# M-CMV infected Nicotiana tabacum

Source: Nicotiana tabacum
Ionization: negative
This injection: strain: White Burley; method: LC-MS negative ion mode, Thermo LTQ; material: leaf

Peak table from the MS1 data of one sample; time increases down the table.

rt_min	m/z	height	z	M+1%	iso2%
2.50	275.1	1.7e3	-	-	-
2.50	593.4	1.2e3	-	-	-
2.50	699.3	8.9e2	-	-	-
2.51	250.9	1.9e3	-	-	-
2.52	554.2	1.7e3	-	-	-
2.52	587.0	1.1e3	-	-	-
2.52	416.1	2.3e3	-	-	-
2.52	389.2	1.6e3	-	-	-
2.52	466.4	1.1e3	-	-	-
2.52	391.2	1.1e3	1	41	-
2.53	707.9	5.1e3	-	-	-
2.53	356.1	2.7e3	-	-	-
2.53	393.1	2.0e3	-	-	-
2.53	388.8	1.8e3	-	-	-
2.53	728.9	1.6e3	-	-	-
2.53	452.3	1.2e3	-	-	-
2.55	682.3	4.6e3	1	46	-
2.55	344.3	1.5e3	-	-	-
2.56	567.1	7.2e3	1	38	-
2.56	515.0	2.9e3	-	-	-
2.56	261.1	2.0e3	1	18	-
2.56	160.2	1.3e3	-	-	-
2.57	397.2	1.7e3	-	-	-
2.57	433.2	1.5e3	-	-	-
2.57	361.1	7.2e3	1	26	-
2.57	714.3	4.1e3	1	41	20
2.57	329.2	2.0e3	1	34	-
2.57	320.2	1.9e3	-	-	-
2.57	357.3	1.4e3	-	-	-
2.57	321.1	1.2e3	-	-	-
2.57	333.3	9.8e2	-	-	-
2.58	125.1	6.0e3	-	-	-
2.58	365.2	1.7e3	-	-	-
2.58	353.1	1.1e3	-	-	-
2.59	521.2	1.6e3	-	-	-
2.59	499.3	1.6e3	-	-	-
2.59	291.2	9.8e2	-	-	-
2.59	430.4	9.0e2	-	-	-
2.60	250.4	1.9e3	-	-	-
2.60	419.3	1.2e3	-	-	-
2.60	479.2	9.9e2	-	-	-
2.61	403.2	4.8e3	-	-	-
2.61	254.5	3.4e3	-	-	-
2.61	405.1	2.9e3	1	29	-
2.61	803.4	1.0e3	1	52	-
2.61	401.2	9.9e2	-	-	-
2.61	515.0	4.1e3	1	36	-
2.61	445.3	1.5e3	1	37	-
2.61	816.4	9.9e2	1	72	-
2.62	214.1	3.8e3	-	-	-
2.62	275.9	2.6e3	-	-	-
2.62	445.1	1.7e3	1	32	-
2.62	772.3	1.1e3	-	-	-
2.62	447.2	8.8e2	-	-	-
2.63	115.1	7.1e3	-	-	-
2.63	475.3	2.7e3	1	34	-
2.63	263.1	2.4e3	-	-	-
2.63	830.4	2.2e3	1	53	-
2.63	429.2	1.6e3	-	-	-
2.63	553.4	1.5e3	-	-	-
2.63	472.3	1.2e3	-	-	-
2.63	363.2	8.9e2	-	-	-
2.64	343.2	1.9e3	-	-	-
2.64	781.2	1.8e3	1	62	-
2.64	299.2	1.6e3	1	26	-
2.64	551.3	1.5e3	1	43	-
2.64	458.3	1.2e3	-	-	-
2.65	859.4	1.4e3	1	45	-
2.65	519.5	8.8e2	-	-	-
2.65	539.2	4.9e3	1	27	-
2.65	788.2	4.4e3	1	51	23
2.65	355.9	4.1e3	1	36	-
2.65	269.2	3.8e3	-	-	-
2.65	463.3	2.5e3	-	-	-
2.65	438.9	1.3e3	-	-	-
2.65	454.4	1.2e3	-	-	-
2.65	160.3	1.2e3	-	-	-
2.65	519.2	1.1e3	-	-	-
2.65	523.3	1.1e3	-	-	-
2.65	393.1	1.0e3	1	35	-
2.65	331.2	1.0e3	1	35	-
2.65	420.8	9.2e2	-	-	-
2.66	409.2	2.1e3	1	30	-
2.66	251.0	1.9e3	-	-	-
2.66	354.1	1.6e3	-	-	-
2.66	435.2	1.1e3	-	-	-
2.66	526.0	9.8e2	-	-	-
2.67	258.4	1.3e3	-	-	-
2.67	461.2	1.1e3	-	-	-
2.68	467.3	4.8e3	-	-	-
2.68	365.2	3.6e3	1	22	-
2.68	567.0	3.2e3	-	-	-
2.68	359.1	2.4e3	1	30	-
2.68	235.3	1.9e3	-	-	-
2.68	661.3	1.1e3	-	-	-
2.68	662.3	1.0e3	-	-	-
2.68	579.3	8.8e2	1	48	-
2.69	639.1	3.9e3	1	50	-
2.69	751.1	3.4e3	1	42	24
2.69	341.1	3.3e3	-	-	-
